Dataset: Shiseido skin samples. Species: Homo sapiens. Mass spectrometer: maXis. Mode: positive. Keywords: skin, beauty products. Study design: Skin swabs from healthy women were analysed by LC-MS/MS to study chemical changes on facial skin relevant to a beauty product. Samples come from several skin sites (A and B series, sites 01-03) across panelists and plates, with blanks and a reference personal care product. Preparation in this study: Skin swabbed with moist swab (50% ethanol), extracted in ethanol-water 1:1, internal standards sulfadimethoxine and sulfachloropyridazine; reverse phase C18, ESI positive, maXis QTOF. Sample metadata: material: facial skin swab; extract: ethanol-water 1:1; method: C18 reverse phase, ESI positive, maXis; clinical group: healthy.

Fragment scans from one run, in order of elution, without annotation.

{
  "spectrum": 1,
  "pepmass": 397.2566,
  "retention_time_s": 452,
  "masses": [101.062,161.074,167.065,175.030,177.108,187.022,189.043,189.075,193.153,207.055,219.032,219.055,233.068,234.077,240.101,249.260,255.088,255.127,259.097,264.123,265.120,266.119,277.098,289.095,293.092,301.906,307.108,311.293,311.914,333.118,352.359,375.741,381.301,395.158,395.356,397.254],
  "heights": [240,314,295,184,198,229,277,585,206,324,216,237,790,224,369,258,195,414,190,1030,206,300,427,371,298,240,511,983,211,429,187,198,200,667,211,10000]
}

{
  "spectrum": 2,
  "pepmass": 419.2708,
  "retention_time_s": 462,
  "masses": [111.115,151.148,176.069,189.044,189.081,207.052,211.089,219.055,220.096,233.104,239.073,251.074,255.117,263.079,267.269,277.097,277.128,278.133,286.140,290.113,301.176,307.104,311.298,312.297,312.868,321.135,322.206,330.898,331.714,351.133,351.166,370.895,372.708,395.154,417.248,419.267],
  "heights": [215,215,188,672,834,204,591,253,302,1190,221,156,949,334,152,257,528,443,421,166,182,372,959,854,170,279,267,178,196,427,192,162,174,461,182,10000]
}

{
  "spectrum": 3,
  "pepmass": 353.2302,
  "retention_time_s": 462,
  "masses": [99.064,109.102,113.028,133.083,138.133,154.055,167.064,189.081,194.030,198.087,201.050,207.053,208.059,211.091,215.181,219.050,220.095,249.268,251.084,263.083,263.313,265.160,278.098,278.189,289.102,293.227,307.106,308.115,311.293,312.298,331.210,334.116,342.867,344.718,351.147,353.227],
  "heights": [264,226,288,200,220,382,541,641,126,585,170,244,288,1140,270,664,1111,232,238,1122,144,294,156,352,106,215,1263,323,2063,403,215,156,200,220,444,10000]
}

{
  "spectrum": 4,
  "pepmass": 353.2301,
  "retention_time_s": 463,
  "masses": [101.061,153.086,163.031,175.028,189.051,189.079,197.074,207.055,208.056,211.089,219.058,220.097,220.251,225.060,234.068,237.059,263.078,270.160,287.180,289.096,307.108,309.192,310.095,311.294,311.348,312.295,313.298,331.306,333.119,335.217,351.140,351.207,353.228],
  "heights": [344,273,290,324,337,853,300,233,246,712,364,3306,169,179,280,351,607,236,331,708,1733,229,138,1896,273,1194,297,563,159,216,840,371,10000]
}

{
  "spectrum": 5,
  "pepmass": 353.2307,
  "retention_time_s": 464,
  "masses": [97.101,154.059,167.065,175.028,176.067,181.032,189.045,189.078,191.076,193.237,198.080,211.094,218.932,220.096,233.069,240.912,246.063,263.082,265.073,273.885,293.260,307.107,308.908,309.233,311.295,312.296,313.296,319.745,331.208,332.298,333.120,336.298,351.133,353.228],
  "heights": [423,376,799,365,387,314,1025,1558,321,153,467,999,226,2220,642,222,310,2345,146,299,204,1626,295,201,3406,938,405,266,259,204,274,241,1091,10000]
}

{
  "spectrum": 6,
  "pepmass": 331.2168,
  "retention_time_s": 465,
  "masses": [100.990,132.045,147.061,167.063,191.035,198.078,199.782,204.027,207.063,219.068,237.057,263.081,267.078,295.922,307.103,308.100,311.093,311.295,312.294,313.293,329.246,331.214],
  "heights": [803,1068,297,1149,651,972,241,482,426,1100,426,932,635,522,1727,554,434,3237,1157,474,474,10000]
}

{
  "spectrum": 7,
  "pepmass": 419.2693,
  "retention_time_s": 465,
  "masses": [115.072,167.067,189.083,200.884,201.156,207.057,211.086,217.032,219.056,221.043,233.103,235.104,251.081,277.102,285.190,286.140,287.189,295.115,307.107,311.295,322.201,323.203,331.217,333.122,345.802,351.129,352.136,377.141,392.801,395.153,396.166,397.243,417.244,419.264],
  "heights": [333,513,1021,486,243,444,709,249,333,407,1036,656,333,550,497,809,603,270,1132,1047,508,592,561,492,391,402,354,233,249,365,402,529,402,10000]
}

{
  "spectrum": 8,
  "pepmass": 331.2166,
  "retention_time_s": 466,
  "masses": [95.016,125.141,145.054,154.059,167.050,175.030,189.046,198.082,198.188,199.090,217.042,219.052,225.067,237.062,263.087,288.864,289.085,293.264,294.911,295.858,307.104,309.198,311.298,312.300,312.917,313.284,314.302,314.350,314.800,323.233,331.214],
  "heights": [510,536,2354,691,624,154,469,2186,469,684,342,839,523,1415,403,530,382,449,356,496,952,577,2113,362,550,490,396,356,617,597,10000]
}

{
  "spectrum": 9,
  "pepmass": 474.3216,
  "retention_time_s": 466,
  "masses": [134.098,177.106,287.083,309.279,314.309,320.109,325.305,336.229,357.353,422.032,436.821,437.218,449.290,452.262,454.765,455.381,463.326,471.805,471.832,472.305,474.315],
  "heights": [627,402,852,518,423,436,327,416,382,491,313,600,504,988,450,518,504,382,586,1104,10000]
}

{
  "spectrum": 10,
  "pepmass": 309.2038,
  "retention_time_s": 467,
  "masses": [100.993,154.055,167.068,176.071,177.063,181.033,193.034,194.910,219.059,235.007,249.954,263.080,264.084,281.089,307.105,307.154,309.202],
  "heights": [1268,1268,3181,9741,643,1617,2279,1287,1471,1011,992,2133,1121,1268,5425,717,10000]
}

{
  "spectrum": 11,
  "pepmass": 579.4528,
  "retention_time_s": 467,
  "masses": [311.295,312.298,429.359,473.377,579.450],
  "heights": [10000,3198,1042,574,2302]
}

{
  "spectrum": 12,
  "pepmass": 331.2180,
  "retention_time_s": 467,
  "masses": [145.050,167.064,189.045,189.079,191.091,198.083,199.079,219.053,234.072,237.060,249.111,263.080,264.076,275.238,277.102,281.083,289.088,307.106,308.112,311.261,311.291,312.123,312.294,313.296,329.182,331.215],
  "heights": [702,648,731,468,361,3188,517,756,419,809,361,970,254,351,195,395,493,917,390,497,1570,205,380,312,239,10000]
}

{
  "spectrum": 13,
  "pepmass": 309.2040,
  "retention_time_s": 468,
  "masses": [112.990,145.020,154.059,156.189,165.035,167.065,176.070,176.162,181.038,189.042,193.032,207.060,207.103,218.044,223.921,230.989,237.065,240.914,254.878,258.856,263.081,267.836,279.198,281.095,305.093,307.107,309.207],
  "heights": [620,1013,2556,924,646,1633,10000,1278,1202,848,924,1202,1417,772,937,582,1747,684,1152,734,4392,443,1215,1089,1063,937,3494]
}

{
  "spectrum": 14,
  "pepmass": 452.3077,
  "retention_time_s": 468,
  "masses": [121.099,191.997,201.162,210.092,296.113,309.278,311.290,322.868,387.333,396.810,401.372,433.259,433.383],
  "heights": [7916,4582,6247,3581,7498,4082,7916,4332,4249,10000,3749,4414,5497]
}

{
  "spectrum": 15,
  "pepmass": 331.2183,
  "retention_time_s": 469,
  "masses": [85.067,117.073,145.019,167.067,189.085,198.082,237.072,255.075,263.079,270.708,281.091,296.907,307.108,311.291,313.270,313.302,314.293,321.728,326.882],
  "heights": [2135,1978,1857,1718,4305,10000,1527,1197,1787,1840,2135,1615,1302,4200,1822,1111,1111,2344,1700]
}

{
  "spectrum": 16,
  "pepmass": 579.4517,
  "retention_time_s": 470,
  "masses": [311.295,312.297,579.455],
  "heights": [10000,3389,1227]
}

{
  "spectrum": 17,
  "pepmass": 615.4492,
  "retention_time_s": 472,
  "masses": [90.980,137.058,151.111,263.071,291.144,308.103,311.301,317.149,331.171,386.239,509.089,544.403,557.394,558.404,573.372,582.906,612.392,613.428,613.497,615.442],
  "heights": [184,221,180,152,137,148,450,208,186,165,191,161,339,139,133,212,180,3320,227,10000]
}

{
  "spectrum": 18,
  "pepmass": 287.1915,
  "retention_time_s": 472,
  "masses": [100.991,132.046,154.058,174.087,176.854,189.043,193.034,237.072,263.079,265.174,279.012],
  "heights": [1022,1342,10000,1150,1086,1390,927,1917,2396,1310,1086]
}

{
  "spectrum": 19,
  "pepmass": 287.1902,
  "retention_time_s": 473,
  "masses": [132.041,133.007,154.058,154.868,237.078,240.913,263.079,265.179,269.136,281.088,281.114,287.188],
  "heights": [1370,498,10000,623,1121,1224,2137,2034,1224,1785,2158,9712]
}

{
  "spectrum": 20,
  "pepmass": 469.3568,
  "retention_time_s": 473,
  "masses": [130.062,161.025,291.077,321.318,350.353,414.834,443.755,450.786,450.835,451.144,467.338,469.351],
  "heights": [1091,673,569,557,1288,836,859,894,707,174,986,10000]
}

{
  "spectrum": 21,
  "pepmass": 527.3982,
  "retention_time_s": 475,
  "masses": [207.212,233.147,325.310,361.208,361.729,362.219,389.175,467.350,491.178,519.366,524.334,524.369,524.939,525.374,525.426,527.392],
  "heights": [261,343,130,200,242,192,226,189,162,202,210,218,141,3064,186,10000]
}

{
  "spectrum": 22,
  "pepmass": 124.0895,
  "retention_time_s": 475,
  "masses": [123.092,123.966,124.041,124.086,124.129],
  "heights": [1740,465,772,10000,1405]
}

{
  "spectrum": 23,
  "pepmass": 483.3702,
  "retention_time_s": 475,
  "masses": [113.133,171.114,222.091,233.113,311.290,370.893,385.846,413.298,438.706,441.349,449.160,466.382,479.884,481.348,483.368],
  "heights": [323,297,179,293,253,288,240,284,423,410,144,231,105,2117,10000]
}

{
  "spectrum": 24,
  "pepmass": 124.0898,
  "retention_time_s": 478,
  "masses": [123.093,124.035,124.088],
  "heights": [1212,803,10000]
}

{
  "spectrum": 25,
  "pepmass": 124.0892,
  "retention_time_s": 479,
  "masses": [123.094,124.086,124.104,124.240,124.402],
  "heights": [1035,10000,3093,859,294]
}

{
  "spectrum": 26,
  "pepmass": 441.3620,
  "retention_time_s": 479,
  "masses": [324.800,352.324,368.840,378.355,380.390,395.010,396.265,425.336,436.700,439.341,439.418],
  "heights": [1526,3166,5031,4860,8026,3786,3166,3617,2713,10000,6332]
}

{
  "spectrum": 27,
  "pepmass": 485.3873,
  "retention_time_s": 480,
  "masses": [483.364,485.381],
  "heights": [10000,3459]
}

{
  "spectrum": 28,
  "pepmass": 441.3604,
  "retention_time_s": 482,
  "masses": [189.172,273.190,298.236,338.854,423.080,439.342,439.392,441.362],
  "heights": [1313,994,687,687,810,10000,1055,4148]
}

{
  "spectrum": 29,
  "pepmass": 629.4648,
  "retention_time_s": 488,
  "masses": [165.163,283.176,283.259,285.015,287.024,299.202,311.287,341.020,356.070,367.358,371.095,371.402,380.825,392.370,425.221,429.813,445.111,502.722,511.367,514.285,525.287,532.732,548.789,586.424,599.406,611.462,614.634,625.408,626.441,626.639,627.441,627.528,629.457],
  "heights": [276,300,654,378,348,336,372,384,348,522,989,144,276,222,438,372,462,222,504,180,288,486,695,264,336,300,330,306,492,144,2656,324,10000]
}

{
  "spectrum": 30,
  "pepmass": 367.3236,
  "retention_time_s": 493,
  "masses": [231.058,266.124,285.878,302.895,309.118,324.323,330.850,351.863,359.253],
  "heights": [5143,7144,7716,7241,2381,10000,7527,2667,3809]
}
